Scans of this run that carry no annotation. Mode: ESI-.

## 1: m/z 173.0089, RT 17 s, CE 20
124.990 100

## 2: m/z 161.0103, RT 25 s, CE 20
134.875 100

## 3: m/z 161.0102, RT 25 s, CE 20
109.628 100

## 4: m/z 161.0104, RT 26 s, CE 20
129.870 100

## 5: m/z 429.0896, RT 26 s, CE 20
173.070 100
206.010 73
281.098 66
146.038 50
127.026 47
179.923 39
178.841 34
314.819 34
161.005 28

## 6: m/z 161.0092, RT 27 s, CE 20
113.043 100

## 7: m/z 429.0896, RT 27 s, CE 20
127.012 100
173.062 7
265.014 6
127.104 5
127.041 4
127.071 4
112.996 4
178.844 4

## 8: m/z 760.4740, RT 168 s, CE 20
325.203 100
760.466 73
255.229 64
293.175 63
326.203 20
275.162 14
325.272 10
256.227 9
294.180 9
325.361 8
249.177 6
452.275 6
189.784 5
196.046 4

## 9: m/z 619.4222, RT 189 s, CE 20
139.184 100

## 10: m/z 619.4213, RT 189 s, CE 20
619.413 100
584.397 48
173.914 25
517.225 23
609.375 21

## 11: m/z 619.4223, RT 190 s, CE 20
322.795 100

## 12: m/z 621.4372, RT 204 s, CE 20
183.577 100

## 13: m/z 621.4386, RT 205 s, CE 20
233.334 100

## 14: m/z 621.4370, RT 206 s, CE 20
605.273 100
621.445 96
459.394 57
101.029 35
612.753 32
540.578 17
325.305 17
241.122 16
612.424 14

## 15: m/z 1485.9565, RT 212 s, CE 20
741.472 100
742.477 75
505.258 20
743.480 20
506.262 7
1485.961 5
1483.942 5
277.215 4
253.217 4
744.491 4
507.269 2
741.681 1

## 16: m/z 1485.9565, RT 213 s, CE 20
741.470 100
742.475 74
743.481 22
505.256 19
506.258 8
1485.957 5
1483.947 4
253.217 3
277.217 3
744.485 2
483.265 1

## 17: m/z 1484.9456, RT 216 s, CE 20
741.469 100
743.485 82
742.473 21
505.257 15
744.489 10
741.601 8
740.487 2
255.239 2
506.246 2
413.216 1
391.224 1
483.285 1
255.224 1
742.388 1

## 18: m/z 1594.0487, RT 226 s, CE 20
819.526 100
820.536 50
277.216 30
773.522 13
277.236 12
513.315 12
821.579 7
1420.528 5
1459.796 3
278.215 3
774.518 3
1500.031 3
773.471 3
1503.137 3

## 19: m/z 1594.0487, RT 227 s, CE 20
819.524 100
277.214 45
820.532 18
819.395 7
277.268 7
140.796 3
773.524 3
745.528 3
774.513 3
820.159 2
819.606 2
1081.316 2
1034.714 2
433.954 2

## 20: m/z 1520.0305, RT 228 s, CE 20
745.504 100
746.512 29
745.646 2
279.236 2
747.510 2
255.227 1

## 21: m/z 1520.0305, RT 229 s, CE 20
745.502 100
746.502 24
279.235 2
745.415 1
747.525 1
747.483 1

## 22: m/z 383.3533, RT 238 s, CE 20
337.346 100
383.358 82
338.350 32
335.329 11
339.353 9
338.375 5
309.323 5
333.322 3
336.319 2
381.331 1
334.303 1
298.060 1
333.299 1

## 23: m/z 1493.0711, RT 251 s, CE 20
714.509 100
715.514 31
279.233 8
716.518 5
255.230 3
452.278 2
1493.083 2
714.678 1

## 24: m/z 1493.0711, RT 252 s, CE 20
714.507 100
715.513 33
279.230 6
1493.054 2
714.687 2
452.142 2
255.229 2

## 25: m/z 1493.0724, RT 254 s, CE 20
714.510 100
715.516 37
279.232 10
716.518 2
714.615 1
717.660 1

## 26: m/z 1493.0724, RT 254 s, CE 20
714.511 100
715.512 32
452.279 5
279.237 4
716.531 3
255.235 2
279.215 2
140.007 2
277.208 1
744.013 1

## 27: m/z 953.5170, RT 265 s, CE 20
953.517 100
951.512 55
555.187 51
556.191 39
540.166 24
557.193 22
541.170 21
554.182 18
627.212 15
906.520 13
542.166 12
628.207 12
626.201 8
907.504 8

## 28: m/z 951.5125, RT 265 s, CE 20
951.513 100
555.188 40
556.191 20
540.167 18
554.181 14
627.207 10
541.169 9
626.203 9
905.510 9
906.509 7
557.192 7
628.216 6
907.515 4
542.170 4

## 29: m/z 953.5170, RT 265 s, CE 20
953.518 100
951.515 51
555.187 45
556.191 44
557.191 24
540.165 19
541.168 17
554.181 16
906.510 13
542.166 13
627.206 12
628.216 12
907.515 10
626.203 8

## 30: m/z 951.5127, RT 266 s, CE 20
951.513 100
555.188 44
540.167 20
556.192 19
554.180 15
905.507 11
626.204 10
627.207 9
541.170 9
906.510 8
557.192 8
628.211 6
907.515 5
542.167 4

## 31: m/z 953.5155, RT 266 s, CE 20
953.517 100
951.513 58
555.186 50
556.190 42
557.190 26
540.164 21
541.169 20
554.181 19
627.206 16
906.511 14
628.209 14
542.167 11
907.511 10
626.205 8

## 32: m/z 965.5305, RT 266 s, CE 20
965.535 100
555.184 48
556.190 28
540.163 17
554.177 14
626.195 11
905.489 11
541.166 9
627.203 7
628.198 7
906.509 6
557.194 5
553.179 3
495.152 3

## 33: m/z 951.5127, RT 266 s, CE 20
951.512 100
555.188 39
540.167 19
556.192 19
554.182 14
905.504 10
627.208 10
541.168 9
626.201 8
906.509 8
557.191 7
628.213 6
907.511 6
553.178 4

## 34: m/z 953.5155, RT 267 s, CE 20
953.515 100
951.513 52
555.185 45
556.189 42
557.191 22
540.166 20
541.169 18
554.180 18
627.208 13
906.509 12
542.167 11
628.213 11
907.509 9
626.203 8

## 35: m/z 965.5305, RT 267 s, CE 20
965.530 100
555.180 36
556.190 13
627.209 13
540.167 13
554.182 13
626.194 10
905.504 7
569.192 6
541.170 5
906.510 5
553.173 4
557.188 4
550.195 4

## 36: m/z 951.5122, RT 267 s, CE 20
951.511 100
555.188 42
556.190 19
540.165 19
554.182 16
627.206 10
905.508 9
541.168 9
626.202 9
906.513 8
557.189 7
628.209 7
907.513 5
553.176 4

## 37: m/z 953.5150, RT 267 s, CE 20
953.515 100
951.513 53
555.187 43
556.191 38
557.192 19
541.170 19
540.166 18
554.182 14
906.514 14
627.207 13
907.514 12
542.169 11
628.212 10
626.205 7

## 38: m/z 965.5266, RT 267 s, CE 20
965.529 100
555.188 38
556.192 13
905.537 12
554.175 12
540.168 10
626.210 7
541.171 6
497.199 5
906.508 5
553.177 4
482.129 3
557.202 3
628.198 3

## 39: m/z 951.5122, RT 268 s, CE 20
951.515 100
555.190 41
556.192 19
540.167 18
554.180 14
627.211 10
626.203 9
905.510 9
541.169 9
557.193 8
906.514 7
907.511 6
628.212 5
542.167 4

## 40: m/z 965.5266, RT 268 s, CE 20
965.533 100
555.187 47
556.198 19
906.522 16
540.164 15
538.181 12
554.177 12
626.209 10
541.172 9
907.534 7
905.499 6
917.427 5
498.185 4
627.193 4

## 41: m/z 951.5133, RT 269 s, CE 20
951.512 100
555.187 41
556.191 21
540.167 20
554.181 15
905.509 10
627.207 9
541.171 9
626.203 9
906.507 8
557.189 8
628.213 6
907.509 5
553.175 5

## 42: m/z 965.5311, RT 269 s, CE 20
965.525 100
555.185 37
554.184 17
541.165 13
557.192 13
540.161 11
556.193 10
627.199 9
905.513 7
626.193 6
907.502 5
556.150 4
542.172 4
481.138 3

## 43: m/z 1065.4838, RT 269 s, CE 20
158.976 100
1065.482 44
100.934 20
159.974 12
1007.433 12
711.295 10
661.110 10
1008.432 10
712.143 9
710.140 9
711.141 8
1009.465 7
989.443 6
679.115 6

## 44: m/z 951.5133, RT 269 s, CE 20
951.511 100
555.189 40
556.192 19
540.164 19
554.182 15
627.207 10
905.509 9
626.205 9
541.169 8
906.506 7
557.191 7
907.513 5
628.214 5
553.172 4

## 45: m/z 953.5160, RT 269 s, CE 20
953.514 100
951.513 54
555.188 46
556.189 42
557.189 21
541.166 20
540.165 19
554.182 18
906.509 14
627.207 13
628.205 12
907.518 11
542.167 9
626.204 9

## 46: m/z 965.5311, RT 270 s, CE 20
965.533 100
555.185 28
626.188 20
540.162 12
905.515 10
556.197 9
554.182 8
906.510 7
627.203 6
557.183 6
497.194 5
554.374 5
541.178 5
482.174 4

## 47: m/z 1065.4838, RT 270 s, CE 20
158.976 100
712.165 30
711.127 28
1007.426 28
100.932 23
1065.493 23
1008.438 16
159.031 15
159.010 14
712.128 11
990.435 10
1009.444 10
159.979 9
711.174 8

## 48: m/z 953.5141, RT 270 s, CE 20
953.514 100
951.510 60
556.190 42
555.185 41
557.185 26
540.163 20
554.179 17
541.166 15
627.203 14
906.506 12
542.169 11
628.208 10
907.510 10
626.202 8

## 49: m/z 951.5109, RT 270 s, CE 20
951.509 100
555.187 39
556.190 18
540.165 16
554.181 12
905.504 10
627.209 10
626.197 9
541.168 8
906.508 8
557.188 7
628.210 5
907.511 5
542.161 3

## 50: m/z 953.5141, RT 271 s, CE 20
953.513 100
951.506 60
555.186 46
556.188 36
557.190 24
541.170 20
554.180 16
906.514 15
540.165 15
628.210 13
627.206 11
907.511 10
542.165 8
626.198 7

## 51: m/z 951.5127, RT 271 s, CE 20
951.513 100
555.188 41
540.166 17
556.190 15
554.179 14
905.508 9
541.166 8
626.205 7
627.206 7
906.505 7
557.191 7
628.207 5
907.515 5
553.176 3

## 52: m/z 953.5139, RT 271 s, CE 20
953.515 100
951.515 57
555.187 44
556.195 39
557.189 29
540.166 21
541.168 17
554.185 17
628.199 15
906.518 14
542.170 13
907.519 12
627.204 11
908.527 9

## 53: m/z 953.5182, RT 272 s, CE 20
953.513 100
951.513 50
555.186 42
556.190 41
557.187 18
906.492 15
554.179 15
540.163 15
628.210 14
627.206 14
541.167 14
542.163 12
907.500 10
785.051 7

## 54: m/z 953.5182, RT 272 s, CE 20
953.513 100
556.185 54
951.510 49
555.185 45
554.185 16
628.205 13
557.185 12
540.165 11
907.509 10
629.209 10
541.171 9
627.212 9
498.169 8
906.501 8

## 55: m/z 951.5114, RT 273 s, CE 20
951.512 100
555.191 29
540.161 16
556.194 10
554.183 10
541.166 9
596.178 8
905.516 7
906.521 6
627.219 6
557.193 5
626.201 4
628.203 3
539.828 3

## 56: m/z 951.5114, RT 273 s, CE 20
951.516 100
555.187 46
556.203 26
627.209 23
554.182 16
905.518 10
557.187 9
541.174 8
540.159 7
906.509 6
626.200 6
628.197 6
551.212 5
612.219 3

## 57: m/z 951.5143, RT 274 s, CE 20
951.514 100
555.185 44
556.184 38
554.175 22
628.199 13
540.174 12
557.176 11
905.494 11
905.651 9
524.165 6
626.202 5
613.235 5
552.205 4
551.191 4

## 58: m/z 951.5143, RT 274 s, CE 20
951.509 100
555.189 46
540.160 20
541.162 11
556.193 10
626.221 10
613.172 8
905.516 7
626.185 6
628.199 5
906.489 5
782.229 5
522.201 5
596.168 4

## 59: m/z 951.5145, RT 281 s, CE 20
951.509 100
555.186 46
556.191 19
540.170 17
554.185 16
907.514 12
626.198 10
905.509 8
906.510 7
627.211 7
540.194 5
628.223 4
700.417 4
541.161 4

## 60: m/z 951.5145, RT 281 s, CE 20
951.503 100
555.187 52
556.189 15
540.174 12
554.183 12
541.174 11
905.500 10
557.185 9
626.192 9
628.211 9
906.502 6
551.203 6
627.212 6
542.198 6

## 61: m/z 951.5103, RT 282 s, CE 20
951.510 100
555.188 40
540.166 20
556.187 19
541.170 12
554.188 9
905.513 9
627.199 8
628.216 6
481.166 5
553.174 5
906.518 5
550.178 4
542.168 3

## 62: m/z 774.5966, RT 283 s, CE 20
774.604 100
110.985 22
277.224 2
111.983 1
279.108 1
390.275 1
435.003 1

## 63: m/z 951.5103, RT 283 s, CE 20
951.512 100
555.194 36
556.191 18
540.168 14
554.176 12
541.163 8
905.514 7
906.514 7
627.203 7
557.194 6
626.200 4
628.219 4
542.175 4
553.176 4

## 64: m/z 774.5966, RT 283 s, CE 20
774.600 100
110.984 46
390.230 1
277.218 1
393.245 1
537.145 1
662.757 1
111.011 1
281.237 1
111.070 1

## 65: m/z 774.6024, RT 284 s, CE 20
774.604 100
110.985 43
390.233 2
162.165 1
331.657 1
184.899 1
498.196 1
512.226 1
384.355 1
390.276 1
471.904 1

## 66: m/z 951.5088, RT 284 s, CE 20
951.509 100
555.188 50
556.190 27
540.166 18
554.181 15
541.175 10
906.518 9
905.493 8
626.195 8
627.206 5
542.172 5
628.215 5
557.190 5
907.516 3

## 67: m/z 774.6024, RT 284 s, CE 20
774.602 100
110.983 25
110.992 5
762.395 2
339.237 1
629.766 1
570.654 1
279.228 1

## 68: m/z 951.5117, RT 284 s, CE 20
951.504 100
555.189 56
540.164 21
556.181 17
554.185 15
626.209 13
541.182 11
905.509 11
907.503 10
557.189 9
627.206 8
628.213 8
569.183 5
906.534 3

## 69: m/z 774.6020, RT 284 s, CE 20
774.606 100
110.984 44
112.977 4
280.235 3
188.802 2
111.038 1
280.996 1
109.099 1
281.251 1
391.242 1
716.602 1
761.181 1
373.215 1
121.931 1

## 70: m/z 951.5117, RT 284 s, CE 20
951.508 100
555.186 45
556.188 24
540.163 21
554.177 16
557.187 12
626.199 8
627.204 6
541.164 6
553.176 5
628.201 5
906.506 5
905.510 4
542.227 4

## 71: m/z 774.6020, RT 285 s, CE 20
774.600 100
110.984 40
282.259 1
284.266 1
509.386 1
112.997 1
283.277 1
111.020 1
391.247 1
390.226 1
383.342 1
760.313 1

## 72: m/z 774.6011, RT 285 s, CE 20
774.598 100
110.986 74
361.782 3
536.384 3
413.769 2
280.248 2
685.976 2
743.549 2
510.340 1
129.084 1
111.014 1

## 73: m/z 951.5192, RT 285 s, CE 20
951.512 100
555.187 47
556.186 40
541.161 16
540.159 15
905.513 14
554.178 11
542.163 10
626.210 9
569.181 8
482.158 7
890.436 7
628.211 7
627.210 6

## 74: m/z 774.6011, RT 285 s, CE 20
774.604 100
110.985 43
110.972 9
111.991 2
618.703 2
112.998 1
277.213 1
383.354 1
471.440 1
745.582 1
724.588 1
492.733 1
537.129 1
756.595 1

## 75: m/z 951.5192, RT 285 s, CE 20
951.507 100
555.187 49
556.180 30
540.160 22
554.187 14
555.242 9
626.203 9
545.389 8
557.194 7
905.516 7
627.224 6
542.171 6
541.179 5
906.517 5

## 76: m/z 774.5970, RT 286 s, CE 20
774.606 100
110.986 82
112.986 6
391.242 3
295.265 2
311.295 2
280.225 2
519.224 2
132.902 2
285.331 2
699.983 1

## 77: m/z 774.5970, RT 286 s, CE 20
774.597 100
110.984 32
383.341 3
392.249 3
373.113 2
279.226 1
408.257 1
612.444 1

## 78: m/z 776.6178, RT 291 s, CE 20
776.622 100
110.985 52
158.989 2
443.527 2
520.236 2
339.314 1
325.271 1
124.943 1
774.610 1
221.829 1

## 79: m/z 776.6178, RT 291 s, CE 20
776.609 100
110.984 52
340.335 3
385.360 2
311.158 1
394.013 1
745.582 1
112.987 1
386.365 1
477.165 1
278.235 1
255.225 1
486.218 1
392.243 1

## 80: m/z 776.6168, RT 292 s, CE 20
776.618 100
110.985 54
170.101 2
309.847 2
410.273 1
379.204 1
411.275 1
112.991 1
383.358 1
109.032 1
111.981 1
709.462 1

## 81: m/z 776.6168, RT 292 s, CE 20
776.611 100
110.986 46
283.271 2
383.280 1
571.080 1
160.835 1
322.957 1
421.871 1
392.256 1
379.161 1
773.790 1
406.100 1

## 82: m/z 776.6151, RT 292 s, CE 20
776.619 100
110.985 63
111.992 1
176.841 1
393.262 1
410.276 1
774.351 1
549.897 1
111.984 1
395.956 1

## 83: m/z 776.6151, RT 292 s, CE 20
776.624 100
110.984 50
158.973 1
392.256 1
465.716 1
368.300 1
496.998 1

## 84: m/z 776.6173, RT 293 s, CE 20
776.615 100
110.985 32
392.266 4
682.501 2
383.353 2
764.109 2
111.039 1
393.281 1
684.350 1
322.794 1
634.567 1
753.434 1
477.341 1

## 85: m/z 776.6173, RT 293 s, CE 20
776.618 100
110.986 37
160.840 4
112.988 2
580.953 2
664.474 2
563.671 1
166.020 1
369.881 1
489.507 1
263.270 1
569.395 1
774.614 1
655.233 1

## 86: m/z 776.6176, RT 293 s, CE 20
776.614 100
110.985 55
774.619 4
642.120 2
107.043 2
392.271 2
391.230 1
111.993 1
354.683 1
556.809 1
763.089 1
535.304 1
111.902 1
255.229 1

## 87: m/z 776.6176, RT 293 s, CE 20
776.615 100
110.984 31
526.769 4
357.828 1
763.317 1
321.868 1
111.993 1
398.278 1

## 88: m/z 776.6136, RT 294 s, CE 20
776.617 100
110.986 39
177.196 4
300.735 1
659.976 1
337.353 1
338.061 1
578.349 1
121.076 1
385.984 1
774.123 1
112.992 1
153.000 1
384.360 1

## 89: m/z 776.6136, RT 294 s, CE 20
776.617 100
110.987 43
497.090 2
111.046 2
595.148 1
110.042 1
111.982 1
279.238 1
225.213 1
173.109 1
358.749 1
481.162 1
255.232 1
730.587 1

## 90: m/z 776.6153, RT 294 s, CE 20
776.617 100
110.983 52
111.040 9
744.616 2
423.042 1
112.996 1
218.823 1
111.095 1

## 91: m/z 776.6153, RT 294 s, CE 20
776.614 100
110.984 33
624.678 2
439.301 1
463.725 1
442.076 1
201.150 1
444.005 1
524.578 1
526.929 1
735.410 1
772.705 1
647.130 1

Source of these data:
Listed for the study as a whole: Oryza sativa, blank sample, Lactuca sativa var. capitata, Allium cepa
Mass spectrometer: Waters Xevo G2 Q-Tof
Sample: organism: Allium cepa; tissue: leaf, stem; cultivar: Aichiwase white
Data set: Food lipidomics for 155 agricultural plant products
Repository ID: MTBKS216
